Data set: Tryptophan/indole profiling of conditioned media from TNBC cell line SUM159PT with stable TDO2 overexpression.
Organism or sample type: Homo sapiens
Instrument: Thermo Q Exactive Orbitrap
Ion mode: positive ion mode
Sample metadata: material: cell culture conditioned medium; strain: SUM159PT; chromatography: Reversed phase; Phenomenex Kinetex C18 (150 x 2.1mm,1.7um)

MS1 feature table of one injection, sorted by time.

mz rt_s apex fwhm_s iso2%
137.964 259 2.1e4 15 -
155.070 259 2.1e4 3 -
101.012 260 2.7e4 6 -
101.509 260 6.0e4 23 -
348.946 260 2.8e4 2 -
154.984 261 6.2e4 5 -
91.542 261 3.4e4 4 -
238.129 261 2.7e4 3 -
97.065 261 2.0e4 3 -
154.984 261 7.8e4 9 -
129.953 261 3.2e4 9 -
142.967 261 3.0e4 11 -
301.975 261 2.5e4 3 -
89.504 261 2.4e4 5 -
115.964 261 4.1e5 2 -
108.517 261 1.2e5 22 -
193.930 261 4.6e4 19 -
132.977 261 4.2e4 12 -
160.972 261 3.4e4 3 -
122.071 261 2.5e4 4 -
357.952 261 2.2e4 3 -
138.980 262 2.6e4 18 -
127.075 262 3.8e4 5 -
103.032 262 2.4e4 4 -
110.017 263 9.3e4 5 -
197.103 263 2.9e4 4 -
129.979 263 9.5e4 37 -
113.959 263 7.3e4 11 -
169.006 263 2.6e4 3 -
331.915 263 2.6e4 11 -
86.084 263 2.5e4 9 -
187.956 263 2.2e4 3 -
132.048 263 2.1e4 5 -
187.126 263 2.0e4 3 -
157.994 263 1.8e4 4 -
141.964 263 1.9e4 2 -
115.017 264 3.1e4 5 -
153.948 264 1.7e4 5 -
101.011 264 2.5e4 4 -
145.954 264 2.2e4 6 -
127.075 265 3.8e4 4 -
115.968 265 2.7e4 3 -
113.960 265 7.7e4 5 -
160.972 265 3.0e4 5 -
89.002 265 1.9e4 3 -
150.027 265 2.1e4 3 -
185.989 265 1.8e4 4 -
114.021 265 1.6e4 3 -
105.520 266 9.8e4 39 -
259.894 266 2.4e4 6 -
90.008 267 7.5e4 1 -
77.001 267 2.0e4 2 -
125.060 268 1.9e4 4 -
139.963 268 2.2e5 32 -
114.971 268 2.0e5 28 -
90.008 268 7.8e4 4 -
142.959 268 7.7e4 31 -
183.985 268 5.4e4 4 -
208.943 268 3.1e4 12 -
267.901 268 3.1e4 10 -
141.964 268 3.0e4 6 -
173.001 268 2.7e4 14 -
101.012 268 2.5e4 10 -
174.034 268 2.3e4 5 -
107.085 268 2.0e4 15 -
124.059 268 1.7e4 6 -
118.967 269 5.0e4 23 -
110.017 269 4.3e4 5 -
112.520 269 3.4e4 4 -
177.980 269 3.1e4 13 -
91.542 269 2.9e4 10 -
351.435 269 1.9e4 3 -
258.886 269 1.9e4 3 -
202.029 269 1.7e4 5 -
154.985 270 3.4e4 2 -
199.133 270 1.8e4 3 -
98.508 270 8.1e4 7 -
125.961 270 6.3e4 22 -
151.937 270 6.0e4 28 -
108.958 270 5.4e4 19 -
211.940 270 1.9e4 15 -
268.104 270 1.4e4 3 -
149.940 271 2.1e5 27 -
140.962 271 1.1e5 33 -
116.972 271 1.0e5 31 -
226.974 271 4.3e4 11 -
77.001 271 2.4e4 4 -
158.954 271 2.4e4 9 -
103.039 271 1.8e4 9 -
109.515 271 5.0e4 13 -
289.965 271 3.0e4 18 -
163.965 271 2.4e4 21 -
145.954 271 2.4e4 18 -
124.041 271 2.3e4 5 -
97.028 271 2.3e4 29 -
126.055 271 2.0e4 3 -
114.021 271 1.8e4 2 -
228.232 271 1.8e4 7 -
132.531 272 3.6e4 6 -
123.049 273 2.8e4 3 -
110.024 273 3.6e4 7 -
110.522 274 4.2e5 17 -
115.964 274 2.6e5 4 -
135.945 274 1.2e5 18 -
107.950 274 7.6e4 21 -
136.953 274 7.5e4 14 -
102.970 274 6.8e4 22 -
90.948 274 5.5e4 22 -
100.932 274 4.5e4 21 -
90.008 274 4.1e4 3 -
112.520 274 3.4e4 7 -
141.952 274 2.7e4 2 -
181.951 274 2.3e4 18 -
90.091 274 1.8e4 3 -
129.959 274 1.8e4 4 -
174.957 274 1.7e4 7 -
234.947 274 1.7e4 12 -
147.113 274 1.7e4 4 -
124.978 274 1.5e4 3 -
118.943 275 9.4e4 15 -
182.978 275 4.0e4 4 -
110.017 275 3.6e4 4 -
141.964 275 2.5e4 7 -
131.969 275 2.2e4 4 -
154.985 275 1.9e4 4 -
177.956 275 1.9e4 11 -
101.035 275 1.3e4 3 -
157.974 275 8.9e4 29 -
127.075 275 4.8e4 7 -
153.956 275 4.0e4 16 -
139.050 275 1.2e5 7 -
161.970 275 6.3e4 23 -
158.972 275 5.3e4 29 -
160.972 275 5.1e4 18 -
187.964 275 3.4e4 13 -
215.979 275 2.2e4 7 -
295.896 275 2.2e4 7 -
97.008 275 2.1e4 14 -
166.943 275 2.0e4 16 -
102.532 275 2.0e4 5 -
158.968 275 2.0e4 7 -
119.957 275 1.8e4 9 -
173.960 275 1.7e4 4 -
101.096 275 1.6e4 3 -
187.126 275 1.5e4 4 -
173.078 275 1.5e4 3 -
202.029 275 1.5e4 2 -
126.055 277 1.9e4 8 -
104.034 277 1.7e4 6 -
164.948 277 1.6e4 2 -
89.940 277 1.4e4 6 -
163.940 277 6.8e4 22 -
168.977 277 1.6e4 8 -
137.060 277 1.6e4 8 -
91.058 277 1.5e4 7 -
141.964 278 2.4e4 14 -
134.987 278 1.7e4 4 -
269.210 278 1.7e4 3 -
119.014 278 1.6e4 2 -
92.070 278 1.6e4 9 -
252.174 278 1.4e4 4 -
242.982 278 1.3e4 3 -
159.965 278 5.8e4 6 -
142.967 278 2.1e4 12 -
228.232 278 1.8e4 4 -
188.978 278 1.7e4 4 -
226.954 278 1.7e4 3 -
201.972 278 1.5e4 4 -
101.012 279 1.7e4 3 -
122.547 280 2.8e5 3 -
139.050 280 1.2e5 4 -
154.996 280 2.4e4 7 -
118.963 280 1.5e4 5 -
115.964 280 2.2e5 5 -
182.993 280 2.5e4 8 -
143.981 280 2.0e4 3 -
86.506 280 1.7e4 4 -
90.091 280 1.6e4 2 -
118.033 280 1.6e4 4 -
124.059 280 1.4e4 2 -
101.096 280 1.4e4 2 -
210.024 280 1.4e4 6 -
143.034 280 1.3e4 3 -
158.968 280 1.7e4 2 -
193.158 280 1.5e4 3 -
156.102 280 1.5e4 14 -
79.042 282 1.3e4 4 -
182.978 282 2.3e4 10 -
136.022 282 1.8e4 5 -
129.959 282 1.7e4 4 -
127.075 282 4.3e4 6 -
226.954 282 1.8e4 3 -
159.101 282 1.3e4 4 -
159.965 284 5.2e4 4 -
104.107 284 3.3e4 8 -
183.985 284 3.2e4 10 -
154.985 284 2.3e4 3 -
124.040 284 2.2e4 17 -
137.964 284 1.4e4 3 -
115.964 284 2.1e5 4 -
154.996 284 2.6e4 8 -
113.096 284 2.1e4 21 -
155.987 284 2.0e4 12 -
126.989 284 1.7e4 2 -
158.954 284 1.6e4 5 -
93.070 284 1.6e4 13 -
143.981 284 1.6e4 3 -
158.968 284 1.6e4 4 -
199.133 284 1.5e4 3 -
139.050 284 1.0e5 2 -
160.965 284 2.2e4 15 -
267.901 284 1.7e4 5 -
173.960 284 1.7e4 3 -
114.961 284 1.6e4 2 -
111.541 285 2.6e4 6 -
215.979 285 2.1e4 6 -
89.008 285 2.0e4 9 -
91.058 285 1.8e4 5 -
228.232 285 1.8e4 4 -
133.061 285 1.6e4 8 -
149.966 285 1.4e4 3 -
132.531 286 2.2e4 4 -
122.547 286 3.4e5 4 -
131.534 286 6.1e4 4 -
114.558 286 2.2e4 4 -
139.050 286 9.0e4 2 -
116.524 286 2.0e4 5 -
97.534 286 1.8e4 13 -
82.022 287 2.2e4 4 -
90.008 287 3.8e4 16 -
181.014 287 2.0e4 4 -
81.014 287 1.9e4 6 -
154.985 288 2.3e4 5 -
98.516 288 1.7e4 4 -
182.993 288 2.7e4 4 -
124.041 288 2.0e4 5 -
360.904 288 1.8e4 17 -
104.034 288 1.5e4 4 -
177.979 288 1.5e4 3 -
145.929 288 1.4e4 4 -
130.097 288 1.4e4 4 -
75.063 288 1.4e4 4 -
139.050 288 1.1e5 4 -
91.524 288 1.9e4 5 -
143.034 288 1.9e4 12 -
124.059 288 1.8e4 4 -
116.082 288 1.7e4 10 -
208.944 288 1.7e4 5 -
242.982 288 1.7e4 8 -
100.033 289 5.8e4 40 -
136.022 289 1.6e4 8 -
127.075 290 5.1e4 6 -
107.085 290 1.6e4 13 -
226.954 290 1.5e4 4 -
145.097 292 1.2e4 2 -
82.022 292 2.2e4 3 -
91.058 292 1.6e4 3 -
103.095 292 1.6e4 10 -
81.014 292 1.5e4 4 -
156.102 292 1.4e4 2 -
124.041 293 2.4e4 3 -
124.059 293 1.7e4 4 -
126.989 293 1.7e4 5 -
137.060 293 1.6e4 9 -
83.049 293 1.5e4 9 -
182.993 294 1.9e4 6 -
135.970 294 1.8e4 3 -
160.965 294 1.5e4 6 -
99.092 294 1.4e4 4 -
223.169 294 1.3e4 4 -
110.522 294 3.6e5 12 -
121.101 294 1.5e4 5 -
149.966 294 1.4e4 3 -
112.519 294 1.8e4 2 -
92.071 294 1.8e4 8 -
122.071 294 1.7e4 18 -
226.011 294 1.7e4 5 -
93.021 294 1.5e4 2 -
193.122 294 1.4e4 7 -
183.985 295 2.5e4 4 -
242.982 295 1.8e4 4 -
215.980 295 1.7e4 8 -
142.123 295 1.5e4 3 -
138.066 295 1.4e4 8 -
125.107 295 1.3e4 4 -
164.001 295 1.3e4 2 -
111.023 296 1.6e4 3 -
199.975 296 1.5e4 3 -
170.977 296 1.5e4 4 -
103.032 296 1.7e4 6 -
136.953 297 1.3e4 3 -
113.023 298 1.3e4 2 -
112.087 298 1.5e4 3 -
130.098 298 1.4e4 4 -
